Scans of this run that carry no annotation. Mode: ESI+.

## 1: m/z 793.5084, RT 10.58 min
Peak m/z;RelativeIntensity
185.045;9
226.954;11
239.240;14
243.082;6
313.274;12
319.226;9
326.869;6
368.887;9
469.281;7
494.562;15
496.598;6
497.310;100
498.313;35
499.314;10
512.013;6
523.599;12
527.369;6
535.284;7
537.302;52
538.304;9
592.822;5
600.088;6
660.801;9
721.439;6
730.831;5
789.506;14
790.524;12
791.528;96

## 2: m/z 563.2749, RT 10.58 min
Peak m/z;RelativeIntensity
142.938;46
158.963;45
226.957;34
227.956;22
230.159;23
298.351;24
312.319;21
313.276;23
336.262;21
362.929;100
420.225;24
430.917;63
433.949;21
434.251;22
447.209;38
447.241;26
449.225;21
461.234;33
489.262;21
506.229;22
523.280;29
525.290;25
535.279;38
548.289;24
549.331;31
560.397;23
560.497;22
561.385;25

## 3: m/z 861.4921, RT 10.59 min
Peak m/z;RelativeIntensity
164.921;7
184.974;6
226.950;6
299.076;9
320.878;12
341.210;6
362.948;6
424.897;6
472.395;7
497.307;12
522.504;10
522.598;69
523.601;28
524.609;9
537.300;16
576.538;6
791.544;11
793.543;100
794.546;47
795.553;16
796.575;10
797.570;7
815.525;9
815.594;6
816.507;5
819.485;5
857.641;14
859.648;6

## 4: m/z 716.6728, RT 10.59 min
Peak m/z;RelativeIntensity
143.088;86
184.092;78
189.163;55
200.123;65
211.138;60
242.943;71
339.228;72
381.332;62
385.224;68
408.477;63
430.922;100
442.866;65
446.900;62
447.257;55
447.889;69
494.582;74
495.584;65
502.457;65
523.599;83
534.473;65
571.418;57
580.900;71
613.777;66
699.523;57
700.381;85
700.513;72
713.291;62
713.503;63

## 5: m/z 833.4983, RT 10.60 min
Peak m/z;RelativeIntensity
179.141;5
226.954;17
243.933;6
269.178;5
273.084;5
294.913;6
313.269;7
314.269;7
315.107;5
343.143;5
362.928;11
384.986;6
430.914;5
492.444;5
494.566;100
495.567;37
496.562;7
497.303;8
535.411;5
537.292;6
566.885;7
582.244;5
613.469;7
669.415;5
690.425;5
765.524;5
815.497;5
830.053;6

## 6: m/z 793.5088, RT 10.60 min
Peak m/z;RelativeIntensity
186.047;5
239.238;7
243.083;5
257.244;4
301.212;6
313.274;15
319.223;8
345.214;5
394.462;5
426.671;4
475.322;7
494.566;4
497.309;100
498.313;32
499.313;5
500.321;5
535.286;11
536.295;8
537.303;41
538.311;8
592.503;7
660.805;5
751.238;4
775.529;6
789.503;8
790.503;7
791.529;74

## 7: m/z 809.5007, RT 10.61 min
Peak m/z;RelativeIntensity
123.107;7
207.101;9
226.949;10
239.235;9
301.096;7
313.279;8
351.148;6
404.958;6
425.178;17
497.309;37
498.311;7
501.354;6
547.377;6
569.335;11
570.337;8
639.409;6
679.438;9
680.446;5
681.419;100
682.421;51
683.420;23
721.441;8
746.508;6
752.646;6
761.473;7
762.489;6
799.550;6
807.518;37

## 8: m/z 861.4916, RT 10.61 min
Peak m/z;RelativeIntensity
218.971;6
226.941;7
276.092;6
320.862;6
321.863;6
363.206;6
385.893;6
497.314;16
498.313;8
522.597;100
523.602;33
524.610;7
525.601;8
537.299;9
771.495;6
778.031;6
785.666;7
790.506;7
791.532;14
792.540;7
793.547;77
794.547;25
795.551;11
796.549;6
798.543;8
815.518;8
857.639;24
858.660;10

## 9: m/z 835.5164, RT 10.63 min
Peak m/z;RelativeIntensity
158.961;19
226.952;82
243.084;20
301.086;29
373.114;30
413.216;21
441.210;17
485.233;18
494.569;100
495.568;49
496.570;21
497.303;30
498.312;26
522.608;28
566.891;35
567.889;20
569.330;52
570.336;25
570.420;18
611.371;33
613.476;19
625.384;23
634.881;26
635.882;20
667.441;22
817.548;19
818.541;19
833.535;20

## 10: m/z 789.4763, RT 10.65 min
Peak m/z;RelativeIntensity
109.104;17
123.018;22
145.049;15
157.100;15
204.135;17
226.951;26
270.977;15
274.138;21
277.214;24
285.244;16
313.268;27
314.275;16
343.350;15
354.135;15
458.745;21
473.217;19
475.344;15
494.570;49
497.309;100
523.607;28
533.273;16
535.284;26
537.306;42
538.309;21
591.498;21
591.535;16
645.485;20
786.012;24

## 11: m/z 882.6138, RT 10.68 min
Peak m/z;RelativeIntensity
158.963;17
203.169;20
226.949;41
311.103;18
362.930;18
466.522;19
468.264;18
494.567;50
494.760;19
495.565;22
522.600;32
549.241;21
583.261;18
584.255;26
605.239;22
623.248;29
638.658;20
639.661;49
741.927;21
745.481;31
746.481;32
747.508;26
878.486;22
878.689;19
879.487;79
879.576;25
880.489;56
880.656;100

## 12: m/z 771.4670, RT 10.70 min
Peak m/z;RelativeIntensity
151.115;16
158.965;51
178.173;15
226.951;81
228.956;14
294.934;24
362.927;56
390.252;14
430.915;100
441.301;24
493.277;61
494.276;21
494.569;22
498.906;50
499.923;21
502.859;15
519.290;29
520.297;41
566.885;70
634.879;49
636.821;16
702.867;15
721.793;16
758.712;15
768.511;34
769.014;15
769.522;20
769.839;16

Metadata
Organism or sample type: Cyanobacteria
Instrument: maXis
Preparation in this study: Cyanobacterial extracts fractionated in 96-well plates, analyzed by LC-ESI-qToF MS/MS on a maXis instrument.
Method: LC-ESI-qToF MS/MS, maXis
Project: Cyanobacteria
